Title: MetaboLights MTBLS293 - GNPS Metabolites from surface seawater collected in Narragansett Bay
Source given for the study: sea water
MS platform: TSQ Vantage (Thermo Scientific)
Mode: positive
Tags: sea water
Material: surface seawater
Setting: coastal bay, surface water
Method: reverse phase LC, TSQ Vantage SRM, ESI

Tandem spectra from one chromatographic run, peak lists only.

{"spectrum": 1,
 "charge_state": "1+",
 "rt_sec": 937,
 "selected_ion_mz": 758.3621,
 "peak_mz": [341.0353, 385.3351, 429.2002, 584.0959, 622.7350, 659.6926, 685.7975, 722.2806, 723.0172, 740.0631],
 "rel_int": [6, 22, 8, 13, 15, 7, 19, 30, 50, 100]}

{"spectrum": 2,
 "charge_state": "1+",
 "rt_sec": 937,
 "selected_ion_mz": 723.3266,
 "peak_mz": [253.1450, 349.1483, 405.4525, 547.0930, 631.2899, 677.1207, 687.1464, 691.0898, 695.2589, 705.5215],
 "rel_int": [18, 12, 28, 38, 100, 20, 25, 10, 9, 25]}

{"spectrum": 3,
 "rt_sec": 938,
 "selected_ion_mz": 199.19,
 "peak_mz": [97.0135, 135.0277, 136.1319, 137.0788, 157.0671, 157.9416, 163.0047, 171.1849, 179.0770, 181.0234],
 "rel_int": [6, 19, 8, 15, 8, 28, 7, 9, 6, 100]}

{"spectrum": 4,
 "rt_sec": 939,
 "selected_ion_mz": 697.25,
 "peak_mz": [361.0967, 363.0660, 439.3529, 507.2585, 587.3795, 599.0959, 605.2864, 627.1715, 676.9240, 679.2115],
 "rel_int": [29, 100, 6, 18, 6, 12, 60, 9, 15, 26]}

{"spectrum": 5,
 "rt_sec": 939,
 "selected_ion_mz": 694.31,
 "peak_mz": [357.1378, 358.0927, 358.9814, 360.0225, 361.0089, 600.3328, 602.4407, 609.8173, 624.1735, 676.1290],
 "rel_int": [6, 17, 27, 9, 6, 5, 5, 5, 6, 100]}

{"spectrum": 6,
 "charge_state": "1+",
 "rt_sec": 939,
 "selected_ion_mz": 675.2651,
 "peak_mz": [341.0427, 357.1786, 358.1536, 486.0682, 487.1616, 566.2979, 567.1024, 584.1670, 658.2664, 659.1763],
 "rel_int": [64, 79, 100, 54, 40, 77, 41, 92, 53, 44]}

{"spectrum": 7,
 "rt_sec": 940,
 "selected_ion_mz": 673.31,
 "peak_mz": [299.2093, 317.1357, 391.2928, 540.3307, 602.0936, 617.0623, 619.0950, 637.1543, 654.3290, 655.1919],
 "rel_int": [29, 33, 32, 44, 36, 31, 42, 100, 38, 94]}

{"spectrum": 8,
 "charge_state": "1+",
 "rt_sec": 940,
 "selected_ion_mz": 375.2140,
 "peak_mz": [245.1675, 259.0648, 301.2353, 339.1295, 357.1220, 358.0677],
 "rel_int": [4, 11, 7, 12, 100, 7]}

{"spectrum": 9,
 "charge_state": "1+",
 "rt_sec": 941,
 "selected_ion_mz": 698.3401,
 "peak_mz": [360.9058, 363.1674, 363.8038, 364.3085, 365.1255, 508.0785, 588.1190, 605.3973, 606.2097, 678.4080],
 "rel_int": [17, 43, 24, 18, 25, 11, 59, 15, 100, 19]}

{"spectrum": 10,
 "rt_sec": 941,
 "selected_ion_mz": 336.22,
 "peak_mz": [190.0228, 224.2639, 226.1417, 255.1659, 281.9992, 290.1460, 290.9933, 300.2522, 318.1968, 318.9907],
 "rel_int": [8, 15, 9, 9, 24, 8, 19, 73, 100, 7]}

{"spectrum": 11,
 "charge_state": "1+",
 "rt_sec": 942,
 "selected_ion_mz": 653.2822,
 "peak_mz": [197.1279, 227.1191, 281.2431, 299.3534, 335.1481, 341.0648, 353.1850, 427.0762, 617.3438, 635.3063],
 "rel_int": [34, 54, 66, 100, 95, 46, 26, 32, 58, 33]}

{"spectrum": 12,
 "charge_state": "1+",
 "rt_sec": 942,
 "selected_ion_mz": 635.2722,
 "peak_mz": [444.0486, 501.3172, 510.9825, 544.0055, 586.2120, 592.4866, 600.1484, 617.3188, 618.1888, 626.4774],
 "rel_int": [39, 24, 45, 57, 34, 33, 32, 37, 100, 32]}

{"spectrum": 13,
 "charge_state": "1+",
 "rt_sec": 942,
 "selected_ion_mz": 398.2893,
 "peak_mz": [186.9682, 205.1881, 223.0154, 263.0781, 281.2172, 299.1152, 317.1143, 334.9756, 352.9883, 380.2304],
 "rel_int": [15, 14, 12, 13, 48, 100, 73, 15, 28, 14]}

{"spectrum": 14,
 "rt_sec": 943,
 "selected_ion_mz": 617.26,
 "peak_mz": [247.2262, 299.1784, 317.2872, 391.2998, 396.8812, 475.1726, 525.2949, 579.1387, 598.3673, 599.2437],
 "rel_int": [15, 33, 39, 24, 19, 14, 27, 13, 12, 100]}

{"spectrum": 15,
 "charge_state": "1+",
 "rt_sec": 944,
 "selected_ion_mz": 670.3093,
 "peak_mz": [281.1073, 299.1330, 317.1161, 335.0446, 537.0183, 617.2250, 634.6161, 651.2361, 651.8051, 652.6323],
 "rel_int": [51, 47, 100, 27, 49, 80, 51, 45, 47, 48]}

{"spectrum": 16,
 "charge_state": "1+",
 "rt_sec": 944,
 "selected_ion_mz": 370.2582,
 "peak_mz": [281.1645, 299.1520, 317.0062, 335.1505, 352.1454, 352.9206],
 "rel_int": [5, 40, 100, 4, 3, 12]}

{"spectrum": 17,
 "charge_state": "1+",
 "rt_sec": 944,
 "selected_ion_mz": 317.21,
 "peak_mz": [185.0748, 187.0609, 203.1031, 205.1150, 215.0664, 253.1613, 263.1399, 271.1709, 281.1191, 299.1788],
 "rel_int": [5, 5, 5, 8, 6, 6, 10, 4, 23, 100]}

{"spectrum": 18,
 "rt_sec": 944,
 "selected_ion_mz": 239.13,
 "peak_mz": [135.0017, 160.9895, 163.1652, 178.8404, 182.9945, 189.1572, 193.1603, 197.0240, 202.9431, 221.0395],
 "rel_int": [7, 12, 21, 10, 7, 7, 14, 9, 32, 100]}

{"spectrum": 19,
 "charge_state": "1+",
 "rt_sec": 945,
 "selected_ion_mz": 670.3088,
 "peak_mz": [316.9023, 465.3602, 487.2583, 517.9827, 543.0535, 590.6467, 621.8121, 634.8154, 635.4111, 653.3563],
 "rel_int": [34, 46, 20, 27, 23, 21, 27, 20, 40, 100]}

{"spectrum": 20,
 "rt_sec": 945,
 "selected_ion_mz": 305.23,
 "peak_mz": [151.0255, 189.0897, 207.1582, 209.1039, 245.0384, 248.9840, 251.1775, 259.1661, 269.0379, 287.0109],
 "rel_int": [11, 7, 15, 10, 10, 8, 18, 9, 71, 100]}

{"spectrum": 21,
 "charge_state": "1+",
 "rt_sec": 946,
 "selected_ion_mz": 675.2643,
 "peak_mz": [337.0749, 339.3503, 341.0298, 357.1301, 441.2037, 485.1096, 565.1581, 583.1746, 639.1895, 657.1259],
 "rel_int": [17, 15, 23, 17, 11, 17, 18, 41, 24, 100]}

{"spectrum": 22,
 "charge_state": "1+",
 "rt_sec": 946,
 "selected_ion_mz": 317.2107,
 "peak_mz": [202.2215, 216.2661, 226.1206, 254.1986, 256.2441, 273.0503, 277.0485, 282.0736, 300.1013, 301.0775],
 "rel_int": [4, 7, 5, 4, 15, 5, 5, 20, 100, 7]}

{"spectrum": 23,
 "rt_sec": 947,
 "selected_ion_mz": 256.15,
 "peak_mz": [129.9816, 179.0449, 193.9441, 195.0371, 197.0754, 213.1799, 229.0350, 237.1987, 238.0519, 238.8659],
 "rel_int": [9, 100, 9, 4, 21, 4, 5, 5, 8, 21]}

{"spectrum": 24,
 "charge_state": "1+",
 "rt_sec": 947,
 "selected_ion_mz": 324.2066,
 "peak_mz": [153.0689, 205.2122, 251.1344, 263.2151, 268.1240, 269.1135, 279.1813, 281.1004, 289.1216, 307.1120],
 "rel_int": [30, 8, 6, 6, 19, 54, 12, 7, 10, 100]}

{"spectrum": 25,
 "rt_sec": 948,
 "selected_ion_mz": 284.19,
 "peak_mz": [109.0037, 133.0478, 178.0288, 203.0287, 239.1761, 242.0079, 247.2525, 247.9542, 265.2901, 266.1254],
 "rel_int": [15, 16, 38, 21, 15, 29, 18, 50, 49, 100]}

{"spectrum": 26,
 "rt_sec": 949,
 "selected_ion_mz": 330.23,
 "peak_mz": [225.1710, 249.1578, 266.9591, 284.8958, 295.1651, 312.1534],
 "rel_int": [6, 11, 100, 48, 28, 6]}

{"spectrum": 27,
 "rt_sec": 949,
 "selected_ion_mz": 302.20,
 "peak_mz": [240.1812, 241.1172, 267.1348, 284.0527, 284.8900],
 "rel_int": [100, 13, 5, 5, 79]}

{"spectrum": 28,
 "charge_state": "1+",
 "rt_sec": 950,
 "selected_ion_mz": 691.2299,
 "peak_mz": [356.9737, 655.2139, 673.1660],
 "rel_int": [16, 10, 100]}

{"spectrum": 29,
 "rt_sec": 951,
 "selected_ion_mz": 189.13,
 "peak_mz": [118.9411, 132.9978, 143.0331, 145.0459, 147.0743, 155.9843, 156.9281, 159.0467, 160.9970, 171.0195],
 "rel_int": [8, 8, 4, 35, 43, 5, 8, 14, 10, 100]}

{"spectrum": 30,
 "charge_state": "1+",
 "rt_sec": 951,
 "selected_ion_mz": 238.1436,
 "peak_mz": [160.1865, 164.1234, 178.2151, 181.1111, 182.0399, 195.0374, 202.0538, 205.8068, 220.2671, 221.2528],
 "rel_int": [64, 34, 15, 25, 22, 26, 15, 18, 100, 15]}

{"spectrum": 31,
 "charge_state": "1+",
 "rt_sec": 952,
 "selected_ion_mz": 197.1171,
 "peak_mz": [107.0092, 135.0260, 160.9989, 179.0485],
 "rel_int": [3, 61, 14, 100]}

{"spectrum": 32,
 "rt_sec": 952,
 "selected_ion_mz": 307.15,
 "peak_mz": [215.0201, 233.1891, 271.1176, 288.1725, 289.0909, 289.9651, 307.1458],
 "rel_int": [4, 5, 6, 5, 100, 19, 22]}

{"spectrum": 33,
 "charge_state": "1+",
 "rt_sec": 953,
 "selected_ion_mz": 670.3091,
 "peak_mz": [299.3593, 317.3907, 355.0963, 404.2220, 544.6252, 557.7457, 618.7823, 635.2487, 636.8737, 654.7217],
 "rel_int": [33, 45, 33, 37, 40, 38, 73, 50, 100, 45]}

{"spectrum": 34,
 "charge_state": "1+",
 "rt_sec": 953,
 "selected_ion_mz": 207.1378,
 "peak_mz": [119.0516, 123.0311, 144.9383, 146.9948, 160.9991, 171.1117, 189.0530],
 "rel_int": [3, 21, 9, 62, 18, 24, 100]}

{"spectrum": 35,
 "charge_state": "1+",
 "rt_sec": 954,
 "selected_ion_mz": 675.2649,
 "peak_mz": [340.9691, 547.0747, 548.1824, 565.1757, 583.0978, 584.0660, 639.2083, 640.0923, 657.0929, 658.1814],
 "rel_int": [29, 8, 5, 19, 21, 6, 21, 10, 100, 32]}

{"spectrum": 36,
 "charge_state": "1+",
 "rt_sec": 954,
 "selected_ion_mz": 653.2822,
 "peak_mz": [309.0985, 368.8227, 369.3570, 496.9824, 544.1429, 604.4698, 607.7272, 621.9583, 635.3357, 636.2254],
 "rel_int": [10, 68, 11, 11, 19, 13, 9, 17, 37, 100]}

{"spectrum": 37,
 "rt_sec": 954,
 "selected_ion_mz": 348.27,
 "peak_mz": [155.1315, 172.8557, 194.9295, 212.9491, 295.1219, 303.0769, 312.8800, 316.1564, 330.1021, 331.0021],
 "rel_int": [29, 100, 7, 99, 52, 10, 57, 9, 36, 19]}

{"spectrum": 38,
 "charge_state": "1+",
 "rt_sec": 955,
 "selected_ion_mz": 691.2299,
 "peak_mz": [357.0007, 655.1540, 656.1843, 673.1523, 674.1790],
 "rel_int": [21, 8, 5, 100, 40]}

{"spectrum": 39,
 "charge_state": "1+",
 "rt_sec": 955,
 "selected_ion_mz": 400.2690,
 "peak_mz": [279.2165, 297.3083, 311.0804, 315.2808, 329.2489, 346.4288, 347.1280, 365.1995, 382.1326, 382.9988],
 "rel_int": [16, 39, 25, 23, 58, 28, 100, 45, 28, 18]}

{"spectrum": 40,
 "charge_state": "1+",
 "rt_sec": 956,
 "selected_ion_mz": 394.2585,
 "peak_mz": [146.9642, 249.1242, 255.1905, 291.1704, 295.1114, 313.0449, 331.1967, 349.0590, 376.2137, 384.7233],
 "rel_int": [6, 8, 7, 10, 7, 7, 15, 18, 100, 5]}

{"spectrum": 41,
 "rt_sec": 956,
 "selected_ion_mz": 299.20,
 "peak_mz": [171.1236, 185.1563, 197.1025, 199.1727, 211.1041, 239.1013, 253.1009, 257.0379, 263.1386, 281.1780],
 "rel_int": [10, 14, 10, 12, 9, 31, 20, 13, 41, 100]}

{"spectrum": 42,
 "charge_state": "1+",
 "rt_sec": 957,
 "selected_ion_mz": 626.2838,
 "peak_mz": [273.0733, 297.3293, 453.0890, 537.0334, 572.5426, 573.1932, 590.9626, 607.7780, 608.3170, 609.2284],
 "rel_int": [11, 7, 17, 11, 12, 100, 27, 10, 9, 9]}

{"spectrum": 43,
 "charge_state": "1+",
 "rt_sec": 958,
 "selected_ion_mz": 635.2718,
 "peak_mz": [282.1666, 299.3355, 391.2033, 392.1923, 454.1736, 543.0487, 590.2748, 599.0783, 603.1972, 617.1535],
 "rel_int": [16, 19, 96, 32, 11, 19, 22, 42, 11, 100]}

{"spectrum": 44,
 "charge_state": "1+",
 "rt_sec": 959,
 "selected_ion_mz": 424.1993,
 "peak_mz": [270.7897, 353.3629, 361.1540, 366.7244, 377.9805, 389.2017, 405.4185, 406.1800, 406.8407, 407.4201],
 "rel_int": [26, 23, 51, 42, 39, 28, 31, 100, 35, 36]}

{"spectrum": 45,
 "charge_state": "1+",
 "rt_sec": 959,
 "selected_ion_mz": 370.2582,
 "peak_mz": [128.9417, 146.9528, 259.0379, 282.1875, 300.2006, 317.1207, 318.1116, 336.0021, 353.1266, 354.0859],
 "rel_int": [16, 16, 33, 8, 32, 16, 100, 43, 40, 9]}

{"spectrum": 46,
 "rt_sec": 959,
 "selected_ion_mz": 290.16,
 "peak_mz": [212.9810, 244.0314, 245.2185, 272.1347, 272.7122],
 "rel_int": [100, 6, 11, 8, 19]}

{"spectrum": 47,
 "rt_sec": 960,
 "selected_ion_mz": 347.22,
 "peak_mz": [237.1876, 255.1220, 261.0197, 279.1463, 287.2292, 297.0601, 301.0641, 311.1422, 315.1797, 329.1194],
 "rel_int": [8, 14, 7, 12, 8, 26, 6, 19, 49, 100]}

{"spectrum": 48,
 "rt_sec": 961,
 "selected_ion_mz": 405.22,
 "peak_mz": [210.9288, 212.1003, 275.2152, 295.1396, 323.6900, 360.1657, 369.1004, 372.9317, 387.1581, 394.2986],
 "rel_int": [7, 42, 11, 14, 10, 9, 10, 7, 100, 8]}

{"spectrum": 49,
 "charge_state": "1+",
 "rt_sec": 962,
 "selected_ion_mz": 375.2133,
 "peak_mz": [235.0566, 259.0267, 299.1286, 305.0113, 317.1960, 329.2409, 339.1710, 356.1766, 357.0858, 358.3201],
 "rel_int": [4, 25, 20, 3, 6, 4, 9, 5, 100, 5]}

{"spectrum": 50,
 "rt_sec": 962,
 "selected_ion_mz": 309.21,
 "peak_mz": [174.8600, 245.0708, 255.0989, 265.2558, 267.0733, 273.1431, 277.1068, 281.1049, 291.1753, 299.7055],
 "rel_int": [3, 5, 7, 4, 4, 31, 5, 4, 100, 6]}

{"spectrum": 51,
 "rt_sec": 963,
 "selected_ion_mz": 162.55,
 "peak_mz": [68.9058, 105.0437, 107.0962, 118.8862, 119.9150, 121.9148, 133.9884, 135.0520, 143.9883, 144.9976],
 "rel_int": [10, 31, 17, 50, 100, 37, 42, 26, 17, 99]}

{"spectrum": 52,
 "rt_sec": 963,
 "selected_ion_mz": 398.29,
 "peak_mz": [221.2717, 245.1396, 263.2751, 281.0433, 299.0801, 317.1287, 335.2460, 363.0017, 380.1790, 381.0937],
 "rel_int": [19, 28, 30, 29, 72, 100, 29, 18, 37, 21]}

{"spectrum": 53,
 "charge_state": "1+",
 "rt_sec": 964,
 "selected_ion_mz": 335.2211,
 "peak_mz": [201.0675, 216.0780, 254.0280, 264.2588, 272.3010, 282.1377, 300.1649, 304.1600, 318.0395],
 "rel_int": [3, 4, 6, 6, 5, 13, 58, 17, 100]}

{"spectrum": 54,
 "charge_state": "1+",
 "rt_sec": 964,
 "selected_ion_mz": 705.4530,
 "peak_mz": [365.1520, 391.1290, 451.0980, 567.4141, 598.8326, 605.1372, 651.2371, 668.6995, 673.0897, 687.5052],
 "rel_int": [28, 31, 63, 28, 33, 61, 29, 54, 71, 100]}

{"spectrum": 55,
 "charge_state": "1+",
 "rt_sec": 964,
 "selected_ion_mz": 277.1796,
 "peak_mz": [196.0124, 199.2390, 223.2022, 233.2126, 235.0443, 241.0811, 245.1022, 250.0892, 259.0533, 268.0745],
 "rel_int": [11, 6, 20, 11, 7, 20, 8, 6, 100, 36]}

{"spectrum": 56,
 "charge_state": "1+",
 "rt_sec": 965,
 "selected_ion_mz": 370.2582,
 "peak_mz": [219.1362, 229.0961, 236.9835, 259.1745, 263.1841, 281.1381, 299.1275, 317.1230, 335.0185, 352.2503],
 "rel_int": [5, 3, 15, 4, 7, 16, 53, 100, 74, 4]}

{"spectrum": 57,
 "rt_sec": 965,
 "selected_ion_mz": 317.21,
 "peak_mz": [183.0512, 203.0783, 205.0894, 215.1238, 229.0523, 245.1622, 253.1319, 263.1717, 281.1490, 299.1263],
 "rel_int": [5, 5, 4, 4, 12, 5, 6, 18, 29, 100]}

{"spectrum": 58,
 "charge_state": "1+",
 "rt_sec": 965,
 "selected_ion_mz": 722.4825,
 "peak_mz": [307.1718, 514.0099, 564.6631, 624.7207, 640.7484, 653.9221, 658.8063, 667.9435, 669.0088, 690.1735],
 "rel_int": [55, 73, 90, 51, 71, 76, 76, 100, 86, 50]}

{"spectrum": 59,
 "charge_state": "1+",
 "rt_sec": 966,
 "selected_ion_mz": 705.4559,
 "peak_mz": [335.8762, 391.0756, 392.0907, 589.0933, 618.8556, 624.2942, 661.1646, 675.3585, 678.2583, 688.3628],
 "rel_int": [41, 32, 100, 63, 48, 40, 30, 66, 29, 55]}

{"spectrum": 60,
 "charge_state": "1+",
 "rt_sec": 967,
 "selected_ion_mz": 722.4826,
 "peak_mz": [324.9698, 337.3417, 375.0493, 391.0987, 429.2838, 437.1027, 669.3953, 687.3378, 691.2903, 705.3771],
 "rel_int": [33, 27, 21, 56, 32, 38, 19, 60, 26, 100]}

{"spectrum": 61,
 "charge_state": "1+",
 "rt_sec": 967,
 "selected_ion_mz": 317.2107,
 "peak_mz": [138.9946, 204.1699, 230.0549, 240.1946, 254.1648, 264.1198, 272.1999, 282.1565, 299.1584, 300.1805],
 "rel_int": [4, 4, 10, 4, 5, 12, 4, 28, 7, 100]}

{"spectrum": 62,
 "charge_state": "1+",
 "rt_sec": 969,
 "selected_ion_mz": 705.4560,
 "peak_mz": [391.0931, 452.9438, 464.9142, 618.2033, 627.2522, 637.3951, 643.1385, 670.9540, 674.9721, 689.5682],
 "rel_int": [83, 20, 19, 32, 17, 30, 16, 23, 49, 100]}

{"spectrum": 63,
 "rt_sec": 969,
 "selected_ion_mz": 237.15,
 "peak_mz": [156.9380, 159.0152, 173.1202, 177.1297, 181.0580, 183.0724, 191.0721, 195.0334, 201.0753, 219.0738],
 "rel_int": [9, 17, 15, 8, 8, 44, 4, 12, 43, 100]}

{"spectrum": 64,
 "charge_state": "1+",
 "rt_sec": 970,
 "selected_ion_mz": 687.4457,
 "peak_mz": [301.3371, 332.9456, 391.3925, 525.4323, 532.0749, 551.0060, 618.2916, 669.1748, 669.9137, 678.1437],
 "rel_int": [8, 9, 8, 100, 6, 8, 12, 26, 6, 9]}

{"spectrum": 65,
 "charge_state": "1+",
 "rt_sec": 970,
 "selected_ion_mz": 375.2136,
 "peak_mz": [180.0875, 259.0493, 277.0574, 278.0941, 299.1618, 305.1008, 306.1218, 339.1873, 357.1724, 358.2607],
 "rel_int": [16, 41, 21, 7, 7, 55, 12, 9, 100, 37]}

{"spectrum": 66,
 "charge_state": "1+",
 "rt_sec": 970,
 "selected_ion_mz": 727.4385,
 "peak_mz": [376.1484, 377.1614, 577.2412, 595.2355, 613.0630, 639.4616, 657.3040, 675.2761, 693.1137, 711.1294],
 "rel_int": [32, 60, 54, 57, 100, 14, 44, 52, 79, 66]}

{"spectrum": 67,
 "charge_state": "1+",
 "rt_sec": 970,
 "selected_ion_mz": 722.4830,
 "peak_mz": [358.9174, 376.0291, 453.2905, 459.0714, 585.8961, 605.8576, 670.3448, 688.7642, 690.2839, 713.1127],
 "rel_int": [46, 37, 61, 100, 75, 33, 82, 84, 35, 43]}

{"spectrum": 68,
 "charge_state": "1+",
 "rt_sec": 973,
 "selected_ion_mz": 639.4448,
 "peak_mz": [298.0885, 363.3892, 391.2498, 456.0960, 499.0789, 503.9841, 522.2818, 525.0344, 577.4567, 621.2500],
 "rel_int": [15, 36, 65, 14, 15, 16, 22, 17, 15, 100]}

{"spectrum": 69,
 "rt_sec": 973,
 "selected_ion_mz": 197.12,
 "peak_mz": [106.9730, 133.0154, 135.0288, 161.0084, 178.9889],
 "rel_int": [4, 4, 55, 15, 100]}

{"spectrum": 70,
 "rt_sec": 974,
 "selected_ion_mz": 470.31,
 "peak_mz": [306.0901, 324.1366, 377.1808, 391.4279, 416.9596, 425.2536, 432.0812, 435.2594, 451.1897, 452.4672],
 "rel_int": [10, 9, 13, 10, 53, 12, 8, 100, 11, 17]}

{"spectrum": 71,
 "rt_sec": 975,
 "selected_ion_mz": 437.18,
 "peak_mz": [339.1118, 363.2170, 373.1133, 391.0218, 392.0471, 401.0699, 418.0732, 419.1154, 428.2014, 428.7837],
 "rel_int": [3, 5, 6, 100, 18, 10, 6, 16, 27, 4]}

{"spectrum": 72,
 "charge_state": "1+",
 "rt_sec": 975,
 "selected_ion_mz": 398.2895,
 "peak_mz": [209.0947, 235.1348, 279.2234, 289.2144, 295.1905, 300.2077, 307.1290, 318.1518, 363.1130, 381.1721],
 "rel_int": [25, 24, 24, 38, 44, 38, 85, 33, 29, 100]}

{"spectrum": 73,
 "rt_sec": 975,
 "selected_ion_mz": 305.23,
 "peak_mz": [151.0107, 159.0268, 172.9130, 207.1165, 231.0547, 245.2174, 248.9971, 251.0245, 269.1003, 286.9692],
 "rel_int": [6, 13, 7, 7, 5, 14, 7, 32, 100, 70]}

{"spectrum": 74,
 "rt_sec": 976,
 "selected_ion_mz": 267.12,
 "peak_mz": [94.9342, 135.0532, 207.1361, 209.0065, 210.9081, 217.0671, 221.0656, 223.2272, 231.0337, 249.1459],
 "rel_int": [5, 4, 5, 7, 4, 9, 5, 6, 6, 100]}

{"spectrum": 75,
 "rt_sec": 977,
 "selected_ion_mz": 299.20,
 "peak_mz": [171.0658, 185.1223, 197.1022, 199.0109, 215.1206, 229.0312, 239.1810, 253.1493, 263.0800, 281.1503],
 "rel_int": [11, 12, 12, 9, 9, 22, 17, 17, 46, 100]}

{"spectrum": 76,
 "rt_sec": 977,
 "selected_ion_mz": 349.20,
 "peak_mz": [199.0998, 270.7089, 275.0949, 277.1750, 285.1701, 291.1764, 295.0774, 313.1529, 331.1215, 339.8932],
 "rel_int": [6, 4, 9, 4, 6, 10, 13, 59, 100, 16]}

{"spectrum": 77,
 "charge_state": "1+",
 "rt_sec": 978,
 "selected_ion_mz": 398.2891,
 "peak_mz": [223.1802, 295.1050, 296.2051, 333.1666, 337.0756, 347.2778, 355.1377, 365.3693, 381.8871, 382.9852],
 "rel_int": [25, 41, 25, 23, 29, 37, 22, 38, 100, 43]}

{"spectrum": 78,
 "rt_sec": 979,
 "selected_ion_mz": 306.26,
 "peak_mz": [145.0310, 158.9760, 159.8756, 173.8605, 208.1038, 246.2094, 252.1005, 270.1152, 287.9772, 288.9452],
 "rel_int": [6, 3, 3, 4, 4, 4, 7, 45, 23, 100]}

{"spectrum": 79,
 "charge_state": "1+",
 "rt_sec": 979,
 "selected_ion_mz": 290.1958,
 "peak_mz": [212.9733, 230.1717, 231.1087, 244.9911, 253.8983, 271.2030, 272.1318, 272.9899, 278.0609, 281.1125],
 "rel_int": [12, 10, 16, 100, 15, 10, 35, 14, 11, 21]}

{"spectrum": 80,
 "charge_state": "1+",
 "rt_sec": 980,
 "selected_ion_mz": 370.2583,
 "peak_mz": [236.9762, 238.0793, 258.9867, 282.1594, 300.1703, 317.1675, 318.0852, 335.1914, 335.9827, 353.2052],
 "rel_int": [18, 23, 14, 16, 51, 15, 100, 19, 68, 21]}

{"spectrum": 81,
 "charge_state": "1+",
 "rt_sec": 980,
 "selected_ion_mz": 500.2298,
 "peak_mz": [165.0772, 328.2313, 329.2793, 338.4169, 373.0275, 436.9949, 454.1904, 464.3466, 482.0046, 483.1575],
 "rel_int": [22, 44, 28, 26, 56, 22, 39, 35, 100, 89]}

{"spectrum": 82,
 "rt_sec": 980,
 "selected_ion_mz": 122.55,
 "peak_mz": [54.9008, 80.9096, 87.9632, 90.9696, 100.9335, 102.0406, 108.0078, 116.9191],
 "rel_int": [24, 94, 13, 8, 100, 86, 42, 31]}

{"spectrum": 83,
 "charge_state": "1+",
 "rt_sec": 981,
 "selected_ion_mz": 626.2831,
 "peak_mz": [273.1678, 347.2338, 365.9247, 371.2548, 493.1459, 573.2228, 591.2031, 593.9257, 607.2302, 608.2454],
 "rel_int": [9, 7, 7, 7, 71, 100, 86, 14, 9, 15]}

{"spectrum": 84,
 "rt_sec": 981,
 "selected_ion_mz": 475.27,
 "peak_mz": [291.2045, 377.1313, 405.2851, 406.1694, 415.1089, 437.0656, 439.9636, 456.1165, 457.2233, 465.7468],
 "rel_int": [21, 100, 84, 26, 15, 15, 16, 19, 83, 23]}

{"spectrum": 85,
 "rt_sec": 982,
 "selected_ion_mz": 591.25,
 "peak_mz": [273.3027, 291.2889, 347.2493, 390.9763, 394.9449, 454.3592, 475.3235, 533.2704, 555.2177, 573.2672],
 "rel_int": [28, 24, 44, 6, 11, 9, 7, 9, 22, 100]}

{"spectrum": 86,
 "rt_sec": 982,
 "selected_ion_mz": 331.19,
 "peak_mz": [167.0319, 173.0767, 177.1775, 229.1802, 259.1121, 270.9720, 277.1148, 285.1660, 295.2242, 313.1663],
 "rel_int": [4, 6, 4, 5, 5, 18, 6, 9, 22, 100]}

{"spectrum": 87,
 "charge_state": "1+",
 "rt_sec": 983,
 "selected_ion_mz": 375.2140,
 "peak_mz": [207.0268, 219.1068, 259.0488, 277.2308, 305.1471, 321.1982, 339.1671, 356.1897, 357.1391, 358.2753],
 "rel_int": [9, 7, 27, 11, 23, 8, 21, 9, 100, 9]}

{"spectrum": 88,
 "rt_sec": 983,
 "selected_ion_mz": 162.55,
 "peak_mz": [104.9010, 117.0483, 119.9511, 121.9206, 132.0272, 133.0936, 135.1098, 140.0199, 142.0994, 145.0284],
 "rel_int": [95, 29, 58, 100, 21, 15, 44, 27, 84, 35]}

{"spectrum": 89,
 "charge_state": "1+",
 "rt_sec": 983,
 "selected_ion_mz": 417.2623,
 "peak_mz": [209.0621, 211.1977, 221.0850, 225.1663, 307.1470, 325.2122, 343.1754, 371.2751, 381.0576, 399.1507],
 "rel_int": [7, 7, 9, 8, 26, 28, 24, 9, 8, 100]}

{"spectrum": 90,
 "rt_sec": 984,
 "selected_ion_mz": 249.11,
 "peak_mz": [146.9847, 149.0752, 163.0362, 166.9326, 171.0738, 185.0461, 188.9551, 203.0974, 213.0358, 231.0708],
 "rel_int": [12, 3, 27, 4, 4, 5, 3, 8, 32, 100]}

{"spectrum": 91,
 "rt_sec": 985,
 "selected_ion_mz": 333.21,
 "peak_mz": [213.0298, 223.0927, 231.0475, 241.0587, 259.1815, 273.2236, 279.1212, 287.1658, 297.1355, 315.0250],
 "rel_int": [8, 6, 6, 10, 6, 6, 6, 17, 32, 100]}

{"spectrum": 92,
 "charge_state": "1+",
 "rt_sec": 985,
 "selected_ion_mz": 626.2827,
 "peak_mz": [348.0096, 353.0225, 366.3255, 424.8918, 493.0253, 494.2146, 574.1989, 589.2115, 592.0734, 609.2491],
 "rel_int": [16, 6, 6, 6, 21, 68, 100, 13, 49, 24]}

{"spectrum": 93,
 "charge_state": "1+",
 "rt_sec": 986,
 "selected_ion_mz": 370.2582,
 "peak_mz": [161.1119, 196.9280, 236.9935, 299.1662, 317.1191, 334.2244, 334.9565, 351.1192, 352.1143, 353.0452],
 "rel_int": [11, 25, 12, 74, 100, 14, 82, 11, 14, 12]}

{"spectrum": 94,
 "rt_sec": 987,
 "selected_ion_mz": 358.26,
 "peak_mz": [264.9541, 273.2664, 290.6796, 291.2387, 295.1014, 305.2177, 313.0067, 322.9272, 340.2305, 340.9784],
 "rel_int": [100, 74, 31, 69, 19, 19, 18, 80, 26, 17]}

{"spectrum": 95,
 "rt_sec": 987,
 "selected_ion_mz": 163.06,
 "peak_mz": [90.9065, 104.9566, 106.8456, 114.9287, 116.9873, 121.0130, 121.9929, 135.0355, 139.9701, 145.0182],
 "rel_int": [16, 49, 20, 7, 100, 38, 36, 24, 6, 36]}

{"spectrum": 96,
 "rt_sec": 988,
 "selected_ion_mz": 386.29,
 "peak_mz": [175.0861, 185.1943, 215.2436, 233.1360, 237.2065, 255.1692, 264.8646, 273.0642, 291.0934, 368.2665],
 "rel_int": [42, 26, 31, 52, 25, 30, 51, 100, 31, 42]}

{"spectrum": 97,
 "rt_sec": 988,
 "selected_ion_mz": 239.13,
 "peak_mz": [133.0326, 147.1159, 162.9739, 178.9899, 183.2057, 197.0158, 203.0793, 211.1224, 218.1414, 221.0152],
 "rel_int": [27, 7, 72, 100, 7, 16, 9, 8, 13, 52]}

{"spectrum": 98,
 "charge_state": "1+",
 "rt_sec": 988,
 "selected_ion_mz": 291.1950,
 "peak_mz": [149.0847, 175.0520, 201.0071, 219.0339, 231.1490, 237.1418, 245.2535, 255.1229, 262.9071, 273.1571],
 "rel_int": [10, 5, 5, 5, 9, 7, 11, 17, 6, 100]}

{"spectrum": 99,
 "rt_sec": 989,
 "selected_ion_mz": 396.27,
 "peak_mz": [193.1646, 315.1451, 320.1265, 322.1943, 333.0501, 351.1760, 360.0676, 361.0996, 378.0685, 378.8312],
 "rel_int": [19, 51, 29, 22, 56, 80, 33, 25, 100, 40]}

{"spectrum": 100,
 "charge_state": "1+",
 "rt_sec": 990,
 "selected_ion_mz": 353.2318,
 "peak_mz": [263.0862, 281.2795, 299.1331, 317.1315, 335.0083],
 "rel_int": [4, 11, 37, 40, 100]}

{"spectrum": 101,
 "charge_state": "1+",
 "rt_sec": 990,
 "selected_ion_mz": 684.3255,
 "peak_mz": [251.3096, 485.2350, 515.3871, 540.8234, 593.8422, 638.4548, 648.3346, 660.9844, 666.4836, 667.0636],
 "rel_int": [13, 15, 13, 18, 17, 43, 12, 28, 100, 13]}

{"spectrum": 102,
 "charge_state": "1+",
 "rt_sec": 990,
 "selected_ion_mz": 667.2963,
 "peak_mz": [299.2404, 338.8967, 353.2842, 360.9549, 439.3226, 450.4649, 592.0944, 620.9791, 648.7218, 649.3779],
 "rel_int": [47, 34, 46, 32, 39, 31, 33, 35, 62, 100]}

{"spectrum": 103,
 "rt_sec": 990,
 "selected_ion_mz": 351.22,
 "peak_mz": [192.9288, 277.0872, 279.2849, 297.3040, 301.1098, 305.2055, 315.0562, 332.2198, 333.1716, 334.2734],
 "rel_int": [8, 9, 12, 6, 7, 8, 32, 7, 100, 6]}

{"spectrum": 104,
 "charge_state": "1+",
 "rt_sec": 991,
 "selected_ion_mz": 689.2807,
 "peak_mz": [273.2654, 341.0322, 371.2204, 455.3748, 467.0656, 480.9635, 499.1034, 579.2222, 597.2090, 671.2553],
 "rel_int": [27, 76, 100, 30, 14, 13, 74, 55, 60, 71]}

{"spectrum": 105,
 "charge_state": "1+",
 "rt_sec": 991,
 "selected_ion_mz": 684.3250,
 "peak_mz": [319.3067, 361.2106, 404.1018, 477.2325, 590.7415, 631.2720, 656.3336, 667.1567, 667.8423, 672.9822],
 "rel_int": [24, 33, 31, 41, 23, 26, 32, 100, 26, 23]}

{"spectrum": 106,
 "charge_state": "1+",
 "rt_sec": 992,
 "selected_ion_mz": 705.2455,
 "peak_mz": [265.0225, 356.9951, 613.2123, 635.1747, 655.2440, 673.0943, 687.3842],
 "rel_int": [5, 100, 4, 8, 8, 14, 4]}

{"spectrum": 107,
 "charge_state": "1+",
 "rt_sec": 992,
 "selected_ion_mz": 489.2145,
 "peak_mz": [293.0552, 373.0425, 391.1148, 409.1873, 425.0125, 446.2732, 452.8867, 455.4318, 468.0178, 471.0579],
 "rel_int": [49, 16, 100, 31, 7, 7, 11, 6, 6, 32]}

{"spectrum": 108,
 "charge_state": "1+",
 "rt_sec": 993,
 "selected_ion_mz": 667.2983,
 "peak_mz": [206.9013, 282.3019, 285.8113, 318.2259, 341.4065, 397.9361, 424.2288, 492.8095, 631.9796, 650.2405],
 "rel_int": [36, 33, 40, 34, 37, 33, 53, 82, 60, 100]}

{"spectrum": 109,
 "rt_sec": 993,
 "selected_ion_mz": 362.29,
 "peak_mz": [265.1560, 267.1451, 281.1298, 293.1411, 299.0116, 317.2663, 326.0757, 333.1624, 344.1410, 345.1473],
 "rel_int": [7, 87, 6, 9, 100, 4, 9, 5, 24, 21]}

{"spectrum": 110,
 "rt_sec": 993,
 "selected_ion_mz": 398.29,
 "peak_mz": [281.1709, 299.0519, 317.0978, 334.9441, 352.9907, 380.2409],
 "rel_int": [5, 12, 23, 60, 100, 5]}

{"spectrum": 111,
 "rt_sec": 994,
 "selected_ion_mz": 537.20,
 "peak_mz": [218.9876, 293.2385, 311.3334, 318.8763, 329.1436, 405.2056, 491.1667, 501.0709, 501.9530, 519.0014],
 "rel_int": [88, 85, 98, 21, 37, 22, 53, 29, 25, 100]}

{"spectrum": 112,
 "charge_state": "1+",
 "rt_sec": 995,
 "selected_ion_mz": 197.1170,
 "peak_mz": [106.9999, 132.9951, 134.9980, 161.0436, 179.0492],
 "rel_int": [4, 4, 50, 13, 100]}

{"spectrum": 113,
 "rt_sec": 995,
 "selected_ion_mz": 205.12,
 "peak_mz": [86.9517, 125.0237, 134.8436, 145.0488, 147.0228, 159.1406, 161.1012, 163.0473, 177.1278, 187.0324],
 "rel_int": [7, 8, 14, 87, 56, 25, 19, 64, 35, 100]}

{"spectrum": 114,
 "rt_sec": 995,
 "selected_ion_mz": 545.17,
 "peak_mz": [296.1436, 355.3009, 373.0892, 374.2277, 447.0231, 487.1671, 509.3097, 526.3483, 527.1832, 528.2678],
 "rel_int": [5, 25, 79, 4, 48, 4, 6, 5, 100, 15]}

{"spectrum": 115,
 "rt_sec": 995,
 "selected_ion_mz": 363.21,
 "peak_mz": [193.0375, 247.2087, 265.1068, 289.1072, 293.1026, 299.0949, 299.9327, 313.2673, 331.2326, 345.1052],
 "rel_int": [11, 12, 14, 10, 39, 11, 13, 8, 13, 100]}

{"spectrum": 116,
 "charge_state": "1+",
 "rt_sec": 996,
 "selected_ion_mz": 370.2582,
 "peak_mz": [198.7882, 239.0113, 259.1569, 283.1726, 301.1686, 309.1527, 319.1049, 336.9466, 354.2541, 355.1375],
 "rel_int": [8, 15, 10, 6, 36, 83, 70, 100, 6, 9]}

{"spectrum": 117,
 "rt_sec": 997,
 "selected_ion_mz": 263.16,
 "peak_mz": [147.0353, 159.0146, 160.9886, 185.1240, 189.0571, 203.1079, 207.0071, 216.9972, 227.2382, 245.0796],
 "rel_int": [24, 35, 23, 32, 26, 47, 33, 18, 24, 100]}

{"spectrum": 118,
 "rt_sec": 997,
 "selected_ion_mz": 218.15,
 "peak_mz": [104.9700, 114.0235, 126.0166, 142.9898, 144.9777, 159.0657, 169.0216, 176.0353, 187.0581, 197.0553],
 "rel_int": [15, 17, 44, 36, 41, 30, 53, 27, 100, 81]}
